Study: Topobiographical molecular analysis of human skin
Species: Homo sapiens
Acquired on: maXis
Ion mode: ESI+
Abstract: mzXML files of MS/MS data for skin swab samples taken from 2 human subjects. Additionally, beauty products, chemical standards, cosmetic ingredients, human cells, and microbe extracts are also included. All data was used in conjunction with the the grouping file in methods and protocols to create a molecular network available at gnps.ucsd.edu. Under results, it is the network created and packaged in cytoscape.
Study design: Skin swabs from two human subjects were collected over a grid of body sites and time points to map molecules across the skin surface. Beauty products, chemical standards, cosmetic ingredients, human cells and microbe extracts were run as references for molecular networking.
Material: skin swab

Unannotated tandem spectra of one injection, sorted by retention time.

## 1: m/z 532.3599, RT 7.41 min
> 119.083 = 4
> 133.085 = 8
> 151.095 = 4
> 209.153 = 4
> 239.149 = 10
> 257.170 = 4
> 285.276 = 4
> 287.196 = 3
> 313.209 = 6
> 314.216 = 3
> 327.223 = 6
> 336.253 = 3
> 435.367 = 100
> 436.372 = 35
> 437.377 = 3
> 452.393 = 31
> 453.400 = 12
> 454.401 = 4
> 457.348 = 4
> 501.340 = 3
> 511.321 = 3
> 529.350 = 11
> 530.355 = 5

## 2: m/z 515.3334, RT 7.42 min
> 102.069 = 5
> 112.056 = 6
> 119.050 = 6
> 125.099 = 5
> 127.149 = 5
> 129.064 = 5
> 133.084 = 12
> 139.148 = 5
> 147.060 = 5
> 177.091 = 14
> 178.091 = 4
> 221.140 = 7
> 239.148 = 26
> 240.151 = 4
> 271.167 = 5
> 285.279 = 19
> 305.165 = 5
> 329.304 = 7
> 371.254 = 5
> 395.985 = 5
> 397.275 = 12
> 403.318 = 5
> 435.368 = 100
> 436.376 = 20
> 455.313 = 18
> 464.241 = 5
> 469.379 = 5
> 513.352 = 30

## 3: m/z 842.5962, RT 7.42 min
> 221.139 = 6
> 227.200 = 6
> 241.151 = 6
> 269.092 = 6
> 283.263 = 100
> 284.269 = 19
> 287.150 = 9
> 297.209 = 6
> 299.238 = 6
> 307.202 = 10
> 311.290 = 6
> 325.200 = 7
> 437.226 = 6
> 438.308 = 6
> 441.268 = 6
> 453.282 = 6
> 497.359 = 7
> 529.350 = 7
> 546.096 = 6
> 559.102 = 8
> 559.309 = 7
> 741.698 = 6
> 746.487 = 7
> 752.982 = 6
> 765.488 = 6
> 786.355 = 7
> 825.560 = 25
> 826.569 = 23

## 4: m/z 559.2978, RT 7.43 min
> 123.041 = 25
> 129.104 = 27
> 135.116 = 28
> 141.114 = 35
> 142.941 = 98
> 162.140 = 27
> 176.004 = 28
> 177.047 = 42
> 191.104 = 29
> 208.102 = 30
> 216.096 = 31
> 309.279 = 70
> 311.289 = 42
> 322.156 = 28
> 344.281 = 29
> 345.203 = 28
> 411.300 = 28
> 412.283 = 27
> 428.268 = 30
> 436.313 = 27
> 455.334 = 59
> 479.392 = 42
> 480.426 = 100
> 481.431 = 41
> 483.368 = 31
> 507.260 = 29
> 537.037 = 27
> 556.848 = 29

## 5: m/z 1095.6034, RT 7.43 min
> 440.335 = 3
> 457.350 = 7
> 458.347 = 3
> 479.348 = 3
> 559.288 = 100
> 560.291 = 19
> 561.284 = 8
> 562.296 = 4
> 1093.673 = 4

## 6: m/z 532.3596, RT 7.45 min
> 124.986 = 5
> 129.052 = 4
> 133.089 = 10
> 151.110 = 5
> 185.107 = 5
> 206.162 = 4
> 239.147 = 9
> 240.150 = 4
> 249.135 = 6
> 253.102 = 4
> 285.280 = 5
> 303.182 = 5
> 309.278 = 18
> 310.285 = 9
> 354.245 = 4
> 372.791 = 5
> 382.224 = 4
> 435.368 = 100
> 436.370 = 24
> 436.453 = 5
> 437.393 = 9
> 452.395 = 51
> 453.398 = 16
> 454.399 = 8
> 497.323 = 6
> 522.339 = 5
> 525.336 = 7
> 529.345 = 6

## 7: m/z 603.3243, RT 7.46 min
> 102.097 = 31
> 104.986 = 28
> 141.113 = 30
> 142.936 = 100
> 155.104 = 30
> 162.997 = 31
> 167.148 = 35
> 188.106 = 31
> 195.060 = 32
> 199.022 = 38
> 221.140 = 34
> 233.179 = 32
> 239.088 = 64
> 243.127 = 49
> 265.101 = 99
> 283.124 = 41
> 309.279 = 81
> 311.294 = 36
> 323.167 = 34
> 325.207 = 50
> 331.190 = 36
> 390.261 = 30
> 454.199 = 32
> 483.370 = 76
> 499.366 = 38
> 515.713 = 30
> 524.451 = 32
> 526.462 = 31

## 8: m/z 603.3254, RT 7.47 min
> 119.011 = 21
> 131.010 = 21
> 142.939 = 68
> 151.035 = 35
> 160.945 = 30
> 195.061 = 25
> 199.977 = 18
> 219.131 = 18
> 223.208 = 18
> 239.091 = 31
> 243.123 = 34
> 244.127 = 24
> 257.011 = 18
> 265.102 = 47
> 273.151 = 20
> 273.227 = 20
> 285.135 = 37
> 320.218 = 18
> 334.157 = 30
> 339.227 = 24
> 391.267 = 28
> 483.364 = 100
> 484.372 = 42
> 499.356 = 76
> 523.364 = 39
> 524.453 = 70
> 525.463 = 50
> 601.381 = 22

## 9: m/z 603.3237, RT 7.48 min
> 101.061 = 23
> 125.097 = 22
> 132.842 = 22
> 142.939 = 100
> 221.075 = 61
> 235.197 = 26
> 237.073 = 25
> 240.089 = 24
> 309.277 = 32
> 315.193 = 24
> 328.698 = 23
> 347.252 = 35
> 365.148 = 23
> 391.255 = 23
> 391.286 = 29
> 392.287 = 31
> 400.250 = 28
> 456.326 = 28
> 483.364 = 75
> 484.217 = 25
> 484.361 = 33
> 499.365 = 36
> 523.352 = 32
> 523.417 = 47
> 524.446 = 77
> 525.457 = 27
> 600.297 = 26
> 601.365 = 23

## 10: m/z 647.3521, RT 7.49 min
> 132.117 = 28
> 142.939 = 26
> 160.945 = 23
> 177.108 = 23
> 197.148 = 22
> 201.112 = 28
> 214.154 = 24
> 225.030 = 23
> 226.096 = 23
> 287.157 = 41
> 307.151 = 42
> 313.061 = 34
> 331.180 = 23
> 337.107 = 31
> 338.101 = 28
> 347.248 = 41
> 367.212 = 26
> 391.283 = 23
> 436.314 = 29
> 527.391 = 100
> 528.388 = 35
> 528.483 = 29
> 529.399 = 37
> 533.853 = 24
> 543.385 = 28
> 595.449 = 23
> 638.968 = 23
> 645.464 = 28

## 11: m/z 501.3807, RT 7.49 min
> 131.088 = 5
> 133.067 = 5
> 155.987 = 6
> 173.135 = 5
> 177.092 = 7
> 187.106 = 5
> 202.943 = 5
> 205.001 = 5
> 236.888 = 6
> 243.159 = 13
> 267.175 = 5
> 286.241 = 5
> 306.083 = 5
> 309.292 = 6
> 341.281 = 5
> 344.229 = 5
> 349.186 = 6
> 367.075 = 6
> 377.204 = 5
> 412.215 = 5
> 416.760 = 5
> 452.316 = 5
> 485.372 = 5
> 498.363 = 12
> 499.277 = 5
> 499.324 = 6
> 499.365 = 8
> 501.377 = 100

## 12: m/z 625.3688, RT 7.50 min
> 501.373 = 6
> 524.429 = 4
> 543.457 = 3
> 545.401 = 100
> 546.408 = 32
> 547.406 = 11
> 548.408 = 4

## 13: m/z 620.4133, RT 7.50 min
> 91.051 = 5
> 117.086 = 5
> 133.086 = 8
> 177.107 = 5
> 225.006 = 5
> 257.071 = 4
> 267.067 = 4
> 311.301 = 5
> 321.186 = 4
> 329.206 = 5
> 331.215 = 5
> 337.110 = 5
> 360.186 = 5
> 428.305 = 4
> 523.420 = 25
> 524.424 = 9
> 525.430 = 6
> 540.445 = 100
> 541.294 = 4
> 541.451 = 54
> 542.452 = 10
> 545.401 = 66
> 570.365 = 5
> 570.865 = 4
> 578.093 = 5
> 617.243 = 8
> 617.404 = 5
> 618.340 = 5

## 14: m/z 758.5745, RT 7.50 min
> 133.086 = 5
> 139.106 = 6
> 141.163 = 6
> 177.109 = 6
> 179.000 = 6
> 185.051 = 6
> 220.965 = 7
> 221.139 = 10
> 267.152 = 7
> 283.264 = 100
> 284.269 = 14
> 298.094 = 5
> 311.294 = 17
> 337.110 = 6
> 365.126 = 8
> 492.291 = 5
> 541.434 = 6
> 557.307 = 5
> 568.287 = 6
> 580.370 = 7
> 691.371 = 8
> 741.531 = 21
> 742.536 = 13
> 749.505 = 6
> 753.793 = 8
> 755.530 = 15
> 756.021 = 7
> 756.534 = 9

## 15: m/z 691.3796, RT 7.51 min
> 116.086 = 13
> 142.937 = 16
> 151.031 = 14
> 187.117 = 12
> 195.061 = 16
> 225.257 = 12
> 227.203 = 13
> 234.148 = 14
> 235.211 = 13
> 239.085 = 12
> 241.170 = 14
> 264.080 = 12
> 265.091 = 14
> 283.108 = 18
> 324.197 = 14
> 347.250 = 19
> 368.279 = 24
> 395.321 = 14
> 439.325 = 13
> 494.216 = 14
> 529.402 = 14
> 571.418 = 100
> 572.420 = 41
> 573.421 = 14
> 591.432 = 15
> 604.323 = 15
> 653.472 = 14
> 668.422 = 15

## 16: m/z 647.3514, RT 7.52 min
> 142.939 = 21
> 151.040 = 6
> 195.060 = 14
> 239.086 = 20
> 240.087 = 6
> 243.117 = 11
> 244.165 = 6
> 265.104 = 11
> 283.113 = 7
> 287.148 = 8
> 303.229 = 7
> 337.105 = 11
> 347.255 = 22
> 408.256 = 6
> 435.300 = 8
> 455.339 = 9
> 483.362 = 8
> 499.357 = 7
> 523.365 = 6
> 527.392 = 100
> 528.396 = 32
> 529.398 = 10
> 543.389 = 14
> 567.388 = 17
> 567.447 = 18
> 568.485 = 18
> 569.472 = 9
> 645.429 = 6

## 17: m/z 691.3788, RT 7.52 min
> 151.030 = 8
> 202.176 = 5
> 237.063 = 7
> 239.087 = 23
> 283.111 = 10
> 309.127 = 5
> 311.292 = 7
> 331.170 = 7
> 337.104 = 6
> 347.247 = 10
> 365.127 = 5
> 376.189 = 5
> 386.457 = 6
> 391.286 = 8
> 410.006 = 6
> 479.386 = 5
> 571.418 = 100
> 572.426 = 30
> 573.426 = 6
> 574.423 = 8
> 587.414 = 8
> 588.417 = 5
> 589.421 = 6
> 590.434 = 14
> 591.435 = 7
> 647.332 = 5
> 687.587 = 6
> 689.484 = 7

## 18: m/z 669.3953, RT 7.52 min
> 99.043 = 4
> 166.095 = 4
> 199.188 = 4
> 226.117 = 4
> 252.163 = 3
> 311.298 = 3
> 329.210 = 3
> 337.121 = 4
> 545.400 = 14
> 546.413 = 6
> 568.440 = 4
> 569.426 = 5
> 584.458 = 4
> 585.482 = 6
> 586.471 = 6
> 589.428 = 100
> 590.430 = 35
> 591.441 = 10
> 611.370 = 4
> 646.376 = 4
> 653.467 = 4
> 665.352 = 4

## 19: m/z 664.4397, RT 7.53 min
> 117.088 = 4
> 133.090 = 4
> 154.976 = 4
> 159.109 = 4
> 177.005 = 4
> 199.126 = 4
> 213.006 = 4
> 225.036 = 4
> 239.167 = 4
> 275.149 = 4
> 321.154 = 4
> 327.218 = 4
> 357.208 = 4
> 369.948 = 6
> 423.316 = 5
> 535.319 = 4
> 566.531 = 4
> 567.443 = 29
> 568.459 = 10
> 569.456 = 5
> 584.473 = 100
> 585.476 = 40
> 586.479 = 12
> 589.429 = 23
> 589.516 = 5
> 614.892 = 4
> 662.388 = 4
> 662.495 = 4

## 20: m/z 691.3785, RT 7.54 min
> 142.938 = 8
> 151.033 = 9
> 177.114 = 5
> 195.059 = 6
> 239.086 = 17
> 240.083 = 5
> 243.121 = 8
> 265.104 = 8
> 283.111 = 13
> 287.146 = 9
> 309.129 = 5
> 309.200 = 7
> 331.174 = 6
> 347.258 = 8
> 365.139 = 9
> 392.287 = 8
> 483.365 = 6
> 527.395 = 10
> 571.418 = 100
> 572.423 = 41
> 573.433 = 8
> 574.425 = 7
> 587.413 = 8
> 589.424 = 9
> 590.433 = 11
> 591.437 = 11
> 611.476 = 7
> 689.490 = 11

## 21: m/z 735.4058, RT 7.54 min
> 142.939 = 16
> 239.087 = 16
> 240.087 = 7
> 266.102 = 7
> 277.711 = 8
> 283.115 = 16
> 287.148 = 16
> 309.132 = 10
> 317.708 = 8
> 347.253 = 9
> 363.787 = 8
> 364.292 = 8
> 395.313 = 9
> 435.306 = 10
> 527.404 = 11
> 547.691 = 8
> 571.415 = 15
> 615.444 = 100
> 616.450 = 39
> 617.448 = 8
> 631.439 = 9
> 633.463 = 24
> 634.457 = 26
> 635.464 = 15
> 656.484 = 8
> 724.999 = 9
> 731.575 = 17
> 733.521 = 14

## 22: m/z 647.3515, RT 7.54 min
> 107.007 = 11
> 133.084 = 12
> 142.939 = 34
> 151.038 = 16
> 177.113 = 17
> 221.079 = 16
> 239.085 = 16
> 243.122 = 13
> 251.186 = 13
> 252.208 = 12
> 255.229 = 13
> 265.098 = 19
> 283.106 = 18
> 287.148 = 13
> 301.098 = 13
> 324.942 = 13
> 327.208 = 20
> 371.227 = 15
> 373.335 = 14
> 527.395 = 100
> 528.394 = 24
> 529.384 = 22
> 567.382 = 13
> 567.446 = 83
> 568.449 = 32
> 569.454 = 18
> 569.497 = 14
> 645.416 = 14

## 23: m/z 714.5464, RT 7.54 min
> 131.107 = 7
> 133.085 = 11
> 146.172 = 8
> 177.093 = 18
> 199.180 = 7
> 256.160 = 9
> 265.166 = 17
> 283.263 = 85
> 284.265 = 14
> 311.294 = 8
> 341.795 = 8
> 356.096 = 8
> 357.321 = 7
> 396.939 = 8
> 589.426 = 26
> 590.440 = 16
> 633.453 = 66
> 634.067 = 8
> 634.457 = 30
> 697.511 = 25
> 698.527 = 11
> 703.497 = 8
> 704.497 = 8
> 705.470 = 8
> 711.518 = 19
> 711.997 = 29
> 712.533 = 11
> 714.536 = 100

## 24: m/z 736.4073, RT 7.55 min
> 155.950 = 3
> 227.129 = 3
> 239.085 = 9
> 243.117 = 5
> 255.061 = 3
> 266.107 = 4
> 277.721 = 3
> 287.154 = 7
> 311.291 = 4
> 327.145 = 3
> 391.277 = 5
> 412.316 = 4
> 441.322 = 3
> 460.757 = 3
> 479.338 = 4
> 484.808 = 4
> 552.251 = 3
> 571.416 = 4
> 615.445 = 53
> 616.446 = 27
> 617.446 = 13
> 634.465 = 4
> 635.465 = 7
> 655.437 = 6
> 727.500 = 3
> 733.517 = 6
> 734.496 = 3
> 736.398 = 100

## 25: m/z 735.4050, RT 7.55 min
> 133.083 = 1
> 193.046 = 1
> 195.067 = 1
> 221.073 = 1
> 239.084 = 2
> 243.115 = 1
> 265.103 = 2
> 283.114 = 2
> 287.152 = 1
> 309.129 = 1
> 309.190 = 1
> 314.255 = 1
> 365.129 = 1
> 572.424 = 1
> 615.444 = 23
> 616.446 = 9
> 617.446 = 1
> 631.435 = 1
> 633.453 = 2
> 634.453 = 5
> 635.460 = 2
> 636.459 = 1
> 655.497 = 2
> 731.482 = 1
> 731.571 = 1
> 732.579 = 1
> 733.511 = 1
> 735.394 = 100

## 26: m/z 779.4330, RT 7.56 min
> 117.093 = 6
> 141.121 = 6
> 145.016 = 7
> 177.113 = 11
> 195.057 = 6
> 199.098 = 6
> 264.239 = 11
> 265.180 = 6
> 287.147 = 8
> 309.279 = 13
> 310.870 = 6
> 327.145 = 10
> 435.297 = 7
> 437.320 = 8
> 440.746 = 6
> 499.374 = 6
> 615.454 = 8
> 656.953 = 7
> 659.470 = 100
> 660.475 = 38
> 661.482 = 10
> 677.473 = 10
> 678.483 = 39
> 679.491 = 14
> 680.485 = 12
> 691.371 = 11
> 699.527 = 9
> 757.074 = 6

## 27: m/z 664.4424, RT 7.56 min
> 107.084 = 7
> 126.003 = 6
> 134.094 = 7
> 163.106 = 6
> 188.100 = 6
> 221.143 = 6
> 243.156 = 6
> 283.269 = 7
> 314.869 = 6
> 317.708 = 7
> 319.774 = 6
> 329.307 = 7
> 330.080 = 6
> 347.123 = 6
> 347.209 = 7
> 355.230 = 6
> 372.231 = 6
> 567.446 = 26
> 568.455 = 14
> 569.445 = 6
> 582.384 = 6
> 584.471 = 100
> 585.479 = 46
> 586.476 = 7
> 587.481 = 7
> 589.425 = 22
> 611.911 = 6
> 658.978 = 7

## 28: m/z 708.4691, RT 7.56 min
> 133.092 = 5
> 241.809 = 5
> 265.173 = 5
> 276.156 = 5
> 280.691 = 5
> 287.844 = 6
> 288.216 = 5
> 298.073 = 4
> 322.241 = 5
> 332.904 = 5
> 365.134 = 18
> 366.145 = 6
> 408.920 = 5
> 427.836 = 5
> 487.315 = 5
> 611.476 = 20
> 612.477 = 4
> 628.497 = 100
> 629.504 = 34
> 630.502 = 8
> 631.510 = 6
> 633.455 = 15
> 677.997 = 4
> 703.497 = 5
> 705.383 = 8
> 705.506 = 9
> 706.129 = 5
> 706.452 = 7

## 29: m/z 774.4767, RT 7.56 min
> 659.472 = 9
> 673.529 = 3
> 674.531 = 4
> 677.479 = 100
> 678.484 = 48
> 679.485 = 14
> 680.494 = 3

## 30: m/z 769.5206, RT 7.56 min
> 102.067 = 6
> 107.082 = 5
> 115.112 = 5
> 135.042 = 5
> 189.040 = 5
> 209.127 = 4
> 251.076 = 8
> 274.171 = 6
> 277.101 = 5
> 303.213 = 5
> 308.222 = 4
> 312.302 = 5
> 337.088 = 5
> 355.793 = 5
> 393.761 = 4
> 413.237 = 5
> 428.132 = 4
> 429.260 = 4
> 437.276 = 5
> 495.233 = 5
> 586.643 = 5
> 672.418 = 4
> 672.527 = 100
> 673.530 = 28
> 674.531 = 9
> 677.481 = 74
> 694.292 = 5
> 766.554 = 5

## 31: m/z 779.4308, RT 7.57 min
> 133.085 = 15
> 157.126 = 7
> 195.062 = 10
> 197.220 = 7
> 239.084 = 18
> 329.306 = 11
> 347.242 = 8
> 438.293 = 7
> 460.296 = 8
> 484.365 = 8
> 525.302 = 7
> 571.401 = 8
> 615.448 = 13
> 616.458 = 8
> 659.466 = 100
> 660.470 = 63
> 661.481 = 15
> 677.481 = 21
> 678.484 = 22
> 679.483 = 30
> 680.491 = 17
> 691.378 = 11
> 692.370 = 9
> 699.514 = 15
> 700.522 = 13
> 700.892 = 7
> 702.540 = 9
> 744.549 = 7

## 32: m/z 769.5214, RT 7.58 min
> 97.099 = 8
> 133.085 = 6
> 171.148 = 8
> 189.048 = 7
> 199.132 = 10
> 207.128 = 9
> 208.059 = 6
> 233.075 = 7
> 233.170 = 7
> 241.241 = 7
> 269.249 = 10
> 277.087 = 6
> 283.168 = 7
> 315.122 = 6
> 376.269 = 6
> 457.340 = 7
> 579.829 = 6
> 605.399 = 6
> 633.469 = 6
> 655.495 = 10
> 667.097 = 8
> 672.528 = 100
> 673.533 = 46
> 674.529 = 14
> 677.480 = 87
> 693.456 = 7
> 694.443 = 7
> 699.104 = 6

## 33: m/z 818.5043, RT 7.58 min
> 239.084 = 3
> 277.102 = 4
> 703.497 = 10
> 716.536 = 4
> 717.557 = 10
> 718.556 = 5
> 721.506 = 100
> 722.512 = 40
> 723.511 = 13
> 724.517 = 4
> 737.477 = 3
> 801.461 = 3
> 816.595 = 3

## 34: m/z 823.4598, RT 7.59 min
> 103.054 = 8
> 117.093 = 8
> 133.088 = 9
> 195.053 = 8
> 265.099 = 9
> 283.116 = 13
> 309.210 = 8
> 309.282 = 13
> 329.302 = 8
> 353.168 = 9
> 375.198 = 9
> 402.488 = 8
> 479.332 = 10
> 501.340 = 8
> 590.090 = 8
> 615.444 = 11
> 659.469 = 8
> 703.495 = 100
> 704.505 = 50
> 705.490 = 10
> 721.505 = 21
> 722.513 = 70
> 723.512 = 46
> 724.517 = 18
> 735.391 = 15
> 743.552 = 16
> 744.562 = 10
> 804.582 = 9

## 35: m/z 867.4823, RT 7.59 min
> 197.055 = 3
> 227.203 = 5
> 237.087 = 3
> 239.091 = 3
> 247.072 = 4
> 265.099 = 3
> 307.284 = 3
> 309.279 = 5
> 462.196 = 3
> 485.232 = 3
> 551.311 = 3
> 571.424 = 4
> 614.712 = 3
> 660.465 = 3
> 703.521 = 4
> 736.423 = 3
> 747.520 = 14
> 748.528 = 8
> 750.528 = 4
> 765.535 = 10
> 766.536 = 20
> 767.537 = 12
> 768.558 = 3
> 779.423 = 10
> 787.583 = 8
> 855.586 = 4
> 863.578 = 4
> 867.471 = 100

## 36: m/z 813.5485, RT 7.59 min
> 109.102 = 6
> 133.085 = 10
> 175.098 = 6
> 227.204 = 4
> 247.159 = 6
> 261.219 = 5
> 267.204 = 5
> 271.151 = 5
> 309.276 = 5
> 320.841 = 5
> 347.179 = 5
> 349.074 = 5
> 376.748 = 6
> 396.036 = 5
> 419.243 = 3
> 480.967 = 5
> 699.537 = 7
> 700.539 = 4
> 716.550 = 90
> 717.554 = 39
> 718.555 = 12
> 719.560 = 4
> 721.507 = 100
> 722.511 = 10
> 777.403 = 4
> 796.509 = 4
> 810.490 = 4
> 810.556 = 5

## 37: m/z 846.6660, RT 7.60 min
> 115.113 = 40
> 157.057 = 23
> 173.154 = 39
> 195.120 = 25
> 209.049 = 23
> 231.195 = 36
> 249.204 = 23
> 267.161 = 23
> 337.121 = 30
> 361.270 = 23
> 461.337 = 27
> 468.879 = 23
> 469.163 = 28
> 529.289 = 23
> 643.443 = 26
> 721.495 = 25
> 721.509 = 28
> 722.499 = 28
> 723.510 = 23
> 764.251 = 25
> 765.532 = 100
> 766.533 = 49
> 767.541 = 33
> 779.418 = 45
> 791.034 = 23
> 809.950 = 25
> 829.617 = 60
> 831.646 = 25

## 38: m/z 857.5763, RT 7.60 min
> 102.069 = 4
> 119.098 = 4
> 155.129 = 4
> 209.109 = 4
> 233.072 = 5
> 245.185 = 4
> 255.235 = 4
> 270.130 = 4
> 303.164 = 4
> 310.267 = 4
> 358.068 = 4
> 416.289 = 4
> 567.354 = 4
> 623.354 = 4
> 692.208 = 4
> 726.663 = 4
> 760.579 = 100
> 761.581 = 31
> 762.581 = 17
> 765.531 = 93
> 766.521 = 13
> 770.413 = 4
> 836.963 = 5
> 841.583 = 4
> 845.495 = 5
> 853.600 = 7
> 854.611 = 6
> 855.604 = 8

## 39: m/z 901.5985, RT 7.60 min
> 147.116 = 6
> 178.102 = 7
> 189.043 = 6
> 199.167 = 6
> 215.109 = 6
> 227.205 = 4
> 232.120 = 6
> 269.046 = 6
> 288.708 = 6
> 374.040 = 6
> 503.229 = 6
> 602.411 = 5
> 641.291 = 5
> 651.400 = 5
> 679.348 = 4
> 680.478 = 5
> 727.515 = 6
> 804.603 = 100
> 805.611 = 62
> 806.610 = 24
> 807.609 = 5
> 809.555 = 44
> 810.554 = 12
> 856.552 = 6
> 884.591 = 7
> 885.555 = 7
> 897.532 = 4
> 898.071 = 5

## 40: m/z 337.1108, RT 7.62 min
> 129.091 = 61
> 163.144 = 50
> 168.110 = 55
> 207.088 = 55
> 257.252 = 97
> 258.255 = 53
> 275.262 = 100
> 278.145 = 53
> 285.226 = 68
> 294.228 = 55
> 295.187 = 37
> 303.247 = 61
> 312.253 = 55
> 313.198 = 79
> 314.220 = 53
> 314.752 = 55
> 331.211 = 82
> 332.230 = 58
> 335.177 = 58
> 335.214 = 47

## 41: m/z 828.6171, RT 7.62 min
> 115.109 = 10
> 142.940 = 8
> 173.155 = 45
> 173.209 = 10
> 175.133 = 12
> 213.160 = 8
> 227.137 = 8
> 231.199 = 29
> 289.239 = 25
> 309.277 = 100
> 310.285 = 8
> 311.287 = 8
> 335.218 = 8
> 340.396 = 9
> 395.242 = 8
> 419.268 = 13
> 436.220 = 10
> 441.229 = 25
> 449.217 = 8
> 463.368 = 13
> 485.251 = 14
> 591.419 = 9
> 596.337 = 13
> 811.570 = 11
> 811.628 = 10
> 812.595 = 10
> 825.469 = 8
> 826.547 = 9

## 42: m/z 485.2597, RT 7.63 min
> 111.075 = 40
> 141.114 = 36
> 142.938 = 30
> 159.121 = 31
> 177.113 = 33
> 207.085 = 37
> 207.105 = 33
> 213.114 = 25
> 217.117 = 30
> 230.886 = 28
> 250.178 = 28
> 257.199 = 31
> 259.163 = 33
> 291.227 = 40
> 298.281 = 21
> 313.275 = 45
> 337.285 = 30
> 381.297 = 27
> 398.320 = 27
> 405.288 = 27
> 406.354 = 33
> 441.231 = 100
> 442.227 = 25
> 469.357 = 27
> 470.365 = 37
> 482.367 = 75
> 483.348 = 51
> 483.358 = 28

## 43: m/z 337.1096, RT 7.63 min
> 146.993 = 3
> 149.003 = 3
> 239.247 = 3
> 251.069 = 3
> 257.248 = 5
> 275.262 = 3
> 285.223 = 4
> 294.231 = 4
> 295.198 = 3
> 303.241 = 5
> 304.235 = 5
> 313.223 = 4
> 331.215 = 5
> 335.208 = 3
> 335.256 = 8
> 337.105 = 100

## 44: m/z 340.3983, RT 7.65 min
> 105.034 = 17
> 138.065 = 9
> 153.036 = 8
> 163.076 = 100
> 164.072 = 8
> 175.150 = 9
> 181.155 = 8
> 256.915 = 8
> 295.190 = 9
> 301.205 = 11
> 313.202 = 9
> 314.200 = 9
> 338.108 = 38

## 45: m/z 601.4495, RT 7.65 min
> 133.084 = 14
> 134.091 = 8
> 164.103 = 8
> 289.746 = 9
> 365.128 = 9
> 383.749 = 7
> 391.193 = 7
> 455.327 = 7
> 480.888 = 7
> 514.359 = 7
> 521.204 = 7
> 551.946 = 8
> 558.260 = 8
> 581.338 = 9
> 589.931 = 7
> 592.912 = 12
> 593.431 = 10
> 595.395 = 9
> 595.912 = 8
> 598.444 = 10
> 598.491 = 11
> 598.704 = 8
> 599.088 = 9
> 599.365 = 13
> 599.440 = 12
> 599.480 = 15
> 599.696 = 8
> 601.441 = 100

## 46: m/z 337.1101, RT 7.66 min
> 164.121 = 100
> 181.158 = 78
> 215.903 = 85
> 266.866 = 74
> 329.199 = 78
> 335.254 = 52

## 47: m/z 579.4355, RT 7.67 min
> 107.971 = 25
> 115.079 = 21
> 117.090 = 24
> 122.064 = 29
> 133.084 = 53
> 155.171 = 21
> 177.109 = 45
> 183.173 = 21
> 243.153 = 23
> 337.091 = 22
> 341.255 = 23
> 381.195 = 24
> 401.336 = 22
> 415.272 = 21
> 421.355 = 21
> 441.224 = 39
> 441.380 = 23
> 442.227 = 27
> 458.761 = 21
> 510.345 = 24
> 570.906 = 100
> 571.410 = 89
> 571.913 = 46
> 572.426 = 33
> 573.396 = 54
> 576.403 = 29
> 577.312 = 22
> 577.834 = 24

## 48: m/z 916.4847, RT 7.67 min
> 105.034 = 44
> 111.044 = 25
> 123.047 = 15
> 177.092 = 100
> 201.108 = 15
> 226.969 = 14
> 250.910 = 15
> 252.163 = 15
> 259.946 = 15
> 321.927 = 25
> 329.159 = 16
> 339.936 = 18
> 377.197 = 37
> 403.961 = 18
> 433.946 = 16
> 453.949 = 30
> 545.222 = 18
> 545.948 = 20
> 577.300 = 44
> 677.344 = 15
> 677.973 = 54
> 678.975 = 16
> 705.342 = 16
> 777.405 = 18
> 780.461 = 15
> 789.988 = 50
> 799.388 = 27
> 899.437 = 19

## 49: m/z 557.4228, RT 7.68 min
> 133.067 = 12
> 133.084 = 12
> 177.111 = 12
> 178.118 = 11
> 186.123 = 14
> 208.033 = 17
> 221.137 = 11
> 223.062 = 29
> 226.041 = 17
> 232.133 = 11
> 289.165 = 13
> 299.064 = 11
> 320.182 = 11
> 355.077 = 11
> 356.079 = 14
> 371.100 = 39
> 372.101 = 32
> 437.293 = 11
> 439.245 = 12
> 509.403 = 11
> 539.149 = 17
> 548.898 = 100
> 549.400 = 53
> 549.462 = 12
> 549.856 = 11
> 549.898 = 15
> 551.376 = 48
> 555.465 = 16

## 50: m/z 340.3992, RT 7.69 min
> 105.038 = 46
> 134.097 = 27
> 163.074 = 65
> 299.128 = 27
> 336.815 = 24
> 338.106 = 100

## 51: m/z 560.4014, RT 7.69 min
> 97.062 = 11
> 111.046 = 11
> 111.073 = 13
> 133.084 = 23
> 144.079 = 11
> 165.123 = 11
> 199.125 = 14
> 279.101 = 11
> 337.110 = 10
> 341.777 = 12
> 344.266 = 12
> 377.092 = 16
> 377.218 = 15
> 448.253 = 10
> 457.340 = 12
> 524.374 = 11
> 540.401 = 12
> 548.900 = 41
> 549.320 = 11
> 549.407 = 36
> 549.896 = 15
> 551.779 = 11
> 552.378 = 22
> 557.410 = 100
> 557.908 = 86
> 558.415 = 53
